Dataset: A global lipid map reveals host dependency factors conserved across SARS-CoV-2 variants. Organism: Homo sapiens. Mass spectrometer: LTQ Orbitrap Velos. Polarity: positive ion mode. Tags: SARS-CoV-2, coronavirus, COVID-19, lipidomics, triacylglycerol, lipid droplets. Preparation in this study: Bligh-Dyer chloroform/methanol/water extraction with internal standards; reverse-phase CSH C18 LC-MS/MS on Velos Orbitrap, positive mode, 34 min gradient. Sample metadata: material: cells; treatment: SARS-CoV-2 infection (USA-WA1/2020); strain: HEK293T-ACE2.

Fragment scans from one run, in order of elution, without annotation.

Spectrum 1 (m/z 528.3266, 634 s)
M/Z  I (%)
121.047  3
131.015  57
147.017  13
197.068  11
207.165  3
209.012  5
225.089  100
301.110  62
303.090  6
329.189  4
405.159  11
433.355  12

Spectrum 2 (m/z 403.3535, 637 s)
M/Z  I (%)
99.059  6
105.139  5
165.037  10
249.110  2
258.213  2
279.277  2
283.286  4
311.225  4
312.295  4
317.318  7
343.270  100
344.311  8
345.232  5
347.349  4
359.276  63
361.296  7
362.271  7
371.384  2
383.285  18
385.453  18

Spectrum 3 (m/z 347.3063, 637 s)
M/Z  I (%)
283.247  14
284.264  17
285.262  100
329.274  2

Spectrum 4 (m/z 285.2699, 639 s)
M/Z  I (%)
283.258  1
285.271  100

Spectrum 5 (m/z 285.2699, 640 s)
M/Z  I (%)
73.073  14
111.087  11
118.143  3
123.121  16
131.033  33
136.131  8
137.171  12
138.077  18
142.175  4
143.161  3
143.917  22
147.064  9
151.166  11
152.979  5
157.145  4
159.083  24
169.167  13
197.178  6
202.042  8
216.977  10
220.089  5
225.082  6
227.176  11
231.278  6
243.296  44
253.230  8
258.226  6
267.250  100

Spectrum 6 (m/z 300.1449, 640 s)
M/Z  I (%)
158.955  1
186.865  1
236.813  1
276.291  1
300.145  100

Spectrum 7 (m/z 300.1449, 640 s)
M/Z  I (%)
76.057  3
80.947  3
97.103  3
100.033  2
113.892  3
128.013  7
131.062  2
137.090  6
145.984  6
159.001  8
167.039  6
168.030  8
169.144  5
174.168  3
184.188  20
188.105  5
208.080  4
213.129  4
214.153  4
226.145  3
227.275  4
228.204  3
238.104  3
241.240  7
243.088  16
244.241  19
247.207  3
254.161  9
256.027  8
264.167  27
268.319  12
272.125  15
282.067  40
283.191  100

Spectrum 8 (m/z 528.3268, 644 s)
M/Z  I (%)
120.986  8
129.017  2
130.981  100
147.072  5
197.039  38
207.072  12
209.020  26
223.064  3
225.052  68
235.050  7
251.027  11
287.112  4
301.067  74
303.091  11
311.210  3
327.195  4
329.105  13
355.260  2
405.187  45
433.201  5
467.273  4
468.447  2
510.385  2
511.396  2
519.588  7

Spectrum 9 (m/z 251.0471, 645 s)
M/Z  I (%)
99.084  4
107.019  2
115.096  3
132.136  5
134.154  13
135.103  9
139.015  3
141.185  5
153.084  3
155.110  3
156.952  2
165.989  4
167.046  5
174.999  3
187.130  4
191.168  15
192.043  9
193.134  16
195.206  6
205.032  6
209.171  15
210.110  16
211.077  2
215.116  3
233.107  100
236.257  4

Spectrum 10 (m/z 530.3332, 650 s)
M/Z  I (%)
121.029  9
122.110  4
130.978  100
132.027  58
133.070  13
147.093  3
197.033  31
198.033  36
199.071  7
207.134  6
208.137  8
209.067  9
210.052  6
211.158  3
224.109  3
225.096  30
226.088  42
227.077  23
251.186  5
252.129  9
253.095  6
288.172  4
289.146  3
301.219  18
302.091  61
303.118  38
304.140  9
305.219  5
330.144  6
331.318  5
393.479  3
406.207  20
407.209  48
494.366  5
512.455  7
513.330  3

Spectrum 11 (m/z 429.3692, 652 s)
M/Z  I (%)
165.041  25
169.884  12
176.098  12
211.151  10
231.148  9
247.304  15
249.096  10
258.232  15
262.216  18
270.253  17
271.182  8
272.865  10
281.174  18
283.879  10
298.232  15
310.288  21
311.334  61
313.191  9
319.034  19
341.020  38
342.095  13
343.926  10
345.286  9
354.360  14
369.132  17
370.003  15
371.066  33
387.113  15
392.177  12
393.245  100
394.355  48
397.307  32
409.308  36
410.797  29
411.426  77
412.348  14

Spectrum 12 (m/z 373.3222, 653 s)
M/Z  I (%)
247.284  3
248.272  3
249.304  4
265.241  12
266.210  22
267.240  37
283.247  9
284.254  18
285.237  37
309.273  11
310.264  22
311.271  100
355.197  3

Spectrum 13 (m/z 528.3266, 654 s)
M/Z  I (%)
121.017  10
128.971  2
131.013  100
147.010  2
197.061  50
207.148  12
209.074  26
223.128  2
225.065  65
251.090  13
287.164  6
301.120  76
303.205  9
327.200  2
329.118  12
405.192  52
496.450  2
519.737  2

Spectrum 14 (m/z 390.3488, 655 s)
M/Z  I (%)
137.095  5
140.029  2
184.187  3
207.927  3
256.274  3
257.100  3
276.027  5
277.003  4
286.203  9
288.209  4
296.938  4
298.216  5
302.045  2
315.281  3
330.016  3
331.087  13
331.914  12
335.392  5
341.034  4
348.752  12
349.964  4
354.291  14
358.297  7
362.340  3
363.438  2
372.408  22
373.248  100
382.350  8

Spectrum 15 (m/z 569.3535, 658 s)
M/Z  I (%)
123.166  7
133.163  5
183.076  4
241.165  6
252.305  9
254.952  3
282.117  3
287.176  6
326.257  7
346.354  3
357.372  14
358.396  4
382.438  8
385.202  4
395.274  5
404.051  4
419.692  6
432.955  29
437.171  7
443.430  3
464.286  7
475.336  7
489.380  11
495.208  6
510.046  7
510.927  12
511.581  16
513.549  6
516.102  6
523.201  4
527.209  7
531.154  11
533.094  15
540.104  5
551.502  40
552.396  100

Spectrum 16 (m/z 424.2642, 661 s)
M/Z  I (%)
105.044  11
131.004  6
158.933  3
225.042  37
301.101  100
329.218  6
406.296  5
407.281  9

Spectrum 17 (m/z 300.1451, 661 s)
M/Z  I (%)
233.899  1
300.145  100

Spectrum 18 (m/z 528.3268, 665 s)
M/Z  I (%)
121.065  9
128.969  2
130.982  100
147.038  2
197.026  42
207.148  14
209.053  30
223.041  9
225.073  65
235.152  4
251.073  51
287.079  4
301.102  68
303.081  8
327.143  7
329.151  13
355.158  10
405.175  70
405.801  2
433.213  4

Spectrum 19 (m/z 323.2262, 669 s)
M/Z  I (%)
180.146  1
214.090  1
257.818  1
308.316  1
323.226  100

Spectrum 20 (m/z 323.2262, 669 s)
M/Z  I (%)
131.014  9
140.130  5
141.092  6
153.111  4
155.138  13
156.142  16
168.006  5
170.948  6
175.133  3
179.118  10
187.104  6
192.108  2
211.109  6
215.119  6
221.182  2
227.170  6
229.867  3
235.204  3
236.098  4
237.187  8
240.274  3
250.167  4
253.076  11
263.274  28
277.269  7
279.254  7
281.124  36
287.292  11
290.307  5
291.264  8
295.356  8
305.252  100
306.369  42

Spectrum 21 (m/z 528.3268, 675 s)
M/Z  I (%)
120.956  7
131.000  100
147.046  2
196.995  43
199.103  2
207.036  15
209.020  10
223.019  10
225.059  54
235.058  4
251.069  55
287.052  6
301.079  71
303.042  8
327.055  5
329.128  11
355.109  10
405.139  56
433.148  4
519.549  3

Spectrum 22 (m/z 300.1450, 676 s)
M/Z  I (%)
123.117  1
153.895  1
174.851  1
240.022  1
240.749  1
300.145  100

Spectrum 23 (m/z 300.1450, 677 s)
M/Z  I (%)
83.073  3
89.050  5
102.038  3
123.142  4
158.988  4
161.971  4
163.112  2
167.997  10
181.913  6
184.193  3
186.141  2
189.161  4
197.213  3
199.175  3
201.149  3
203.936  3
211.083  2
221.082  6
223.165  8
232.244  3
237.264  3
239.246  6
240.898  18
254.231  3
255.282  2
257.085  4
258.733  8
264.300  9
265.165  2
268.292  8
272.234  17
282.211  83
283.228  100
283.984  3

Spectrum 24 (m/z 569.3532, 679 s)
M/Z  I (%)
295.151  7
296.118  18
296.927  2
298.304  3
340.329  3
399.182  5
401.236  29
402.226  100
433.107  3
448.921  2
453.833  2
455.260  28
508.308  4
509.465  3
510.881  6
551.450  7

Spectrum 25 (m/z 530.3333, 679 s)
M/Z  I (%)
121.046  5
121.976  6
130.958  100
132.024  64
133.166  8
197.086  28
198.072  24
199.146  13
207.130  9
208.175  10
209.102  11
211.128  5
223.210  6
224.138  10
225.089  34
226.203  41
227.138  12
236.154  5
251.123  21
252.085  29
253.166  22
288.166  6
301.147  10
302.173  53
303.186  29
304.206  11
305.255  9
328.169  8
329.231  5
330.309  7
331.205  10
356.321  9
406.275  26
407.254  58
435.355  10
512.342  11

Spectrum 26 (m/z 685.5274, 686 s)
M/Z  I (%)
255.967  9
283.247  22
284.186  30
303.958  8
334.102  22
355.940  17
407.915  9
430.079  11
455.065  6
458.314  16
490.954  11
501.475  5
544.530  17
548.294  17
548.937  16
549.854  8
565.511  10
570.260  47
572.008  61
574.381  16
581.763  7
586.346  10
591.096  15
600.459  7
623.265  15
625.108  28
627.407  10
644.371  19
647.018  24
649.383  100
651.409  7
657.722  10
665.422  19
666.315  6
667.551  73
668.457  19

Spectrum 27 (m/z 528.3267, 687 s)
M/Z  I (%)
121.046  12
130.988  100
197.036  41
199.199  2
207.134  18
209.166  15
222.942  4
225.031  48
251.086  48
257.201  3
287.155  5
301.069  60
301.902  3
303.079  7
327.047  11
329.259  10
340.282  2
355.060  11
371.109  4
405.222  41
414.368  5
467.278  2
469.226  17
470.203  3
486.700  2
492.236  10
510.437  14
511.422  9
519.428  21
520.039  4

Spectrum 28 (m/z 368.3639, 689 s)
M/Z  I (%)
96.991  5
133.132  6
150.105  4
175.117  7
192.819  2
194.047  3
197.249  3
199.949  8
201.170  9
206.167  4
207.103  11
208.189  4
211.123  2
255.311  3
258.149  6
261.292  3
269.139  10
270.149  5
273.969  12
274.979  6
286.209  21
294.256  3
298.360  3
307.029  4
308.074  5
309.113  14
310.329  4
312.135  7
313.240  5
322.312  14
327.173  19
332.176  9
340.406  10
349.214  4
350.351  100
351.332  23

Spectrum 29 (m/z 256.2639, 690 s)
M/Z  I (%)
73.942  12
82.003  8
95.082  6
102.102  21
137.066  4
138.012  12
144.142  26
154.175  5
162.125  44
163.204  11
165.184  19
171.115  8
186.134  23
188.025  13
193.971  26
195.032  49
196.027  98
198.161  5
211.173  20
213.922  4
214.946  52
228.215  6
238.135  100
239.153  76

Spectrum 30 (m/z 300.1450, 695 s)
M/Z  I (%)
104.960  1
151.805  1
279.067  1
293.813  1
300.146  100

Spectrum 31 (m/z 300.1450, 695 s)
M/Z  I (%)
71.096  3
76.007  2
102.041  2
119.151  9
140.008  4
143.102  7
151.199  6
154.130  11
158.204  11
159.177  6
170.089  4
203.192  2
207.170  13
225.278  3
228.240  3
239.304  3
241.099  18
241.820  11
243.296  22
244.120  9
252.271  4
252.990  4
254.178  43
255.322  3
258.067  12
258.971  14
265.243  12
272.324  6
281.311  9
282.234  72
283.194  100

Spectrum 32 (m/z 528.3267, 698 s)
M/Z  I (%)
116.995  13
128.988  3
130.998  24
197.146  2
225.116  3
235.051  100
251.109  3
311.132  4
510.363  2
511.321  4
519.579  4

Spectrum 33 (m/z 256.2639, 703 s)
M/Z  I (%)
67.078  3
81.116  2
102.127  7
138.071  4
161.076  15
162.087  67
172.195  7
179.113  3
193.156  6
194.171  21
195.052  10
196.102  100
197.105  11
203.210  2
211.247  6
214.245  6
215.146  28
219.226  3
221.162  3
239.217  21

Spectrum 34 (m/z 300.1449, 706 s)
M/Z  I (%)
121.880  1
251.851  1
300.145  100

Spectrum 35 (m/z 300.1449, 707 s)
M/Z  I (%)
71.031  4
102.135  5
117.041  3
128.136  3
154.166  4
154.965  2
157.961  2
158.939  9
173.139  4
184.190  2
187.163  6
191.202  3
193.027  7
198.177  3
211.039  5
212.236  11
222.254  6
225.154  9
237.116  7
240.139  10
241.048  8
242.003  3
244.100  5
247.191  15
269.965  13
272.279  13
281.299  17
282.329  49
283.251  100
284.248  5

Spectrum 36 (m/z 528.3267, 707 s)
M/Z  I (%)
117.015  14
129.054  2
131.014  24
235.094  100
311.096  6
313.155  2
510.442  2
511.251  2

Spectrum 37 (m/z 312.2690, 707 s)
M/Z  I (%)
95.988  1
169.194  1
229.842  1
283.072  1
312.269  100

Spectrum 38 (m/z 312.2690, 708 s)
M/Z  I (%)
55.047  3
81.993  5
88.069  3
95.088  4
112.099  4
125.008  5
129.114  3
130.070  3
141.108  3
142.176  8
151.083  8
155.990  3
166.162  2
171.064  9
172.073  5
179.116  6
181.090  4
183.165  16
194.197  6
198.949  3
206.000  12
211.911  12
224.092  4
240.027  4
242.147  4
248.296  5
254.941  8
258.230  8
265.190  3
266.211  3
268.289  8
270.253  10
278.844  5
284.324  6
294.341  49
295.338  100

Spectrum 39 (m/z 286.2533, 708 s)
M/Z  I (%)
113.100  8
115.095  17
120.035  9
143.137  10
173.072  5
174.216  5
177.090  13
188.148  13
199.168  3
200.176  7
209.148  6
212.258  7
224.177  8
225.243  12
227.073  11
228.174  18
230.078  16
240.219  6
241.132  9
244.283  8
245.183  13
269.304  100

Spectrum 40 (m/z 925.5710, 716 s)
M/Z  I (%)
199.088  4
199.979  3
227.149  14
228.204  6
255.075  19
256.187  9
299.173  3
331.258  3
350.049  3
369.289  3
385.344  25
386.217  6
439.130  8
459.365  2
509.512  3
520.087  5
521.223  5
522.440  14
523.215  17
540.413  19
541.317  100
641.169  2
647.505  3
665.472  13
683.780  4
714.504  3
839.389  7
846.009  3
853.429  6
865.473  3
890.573  3
902.760  10
906.334  3
907.587  42
908.848  2
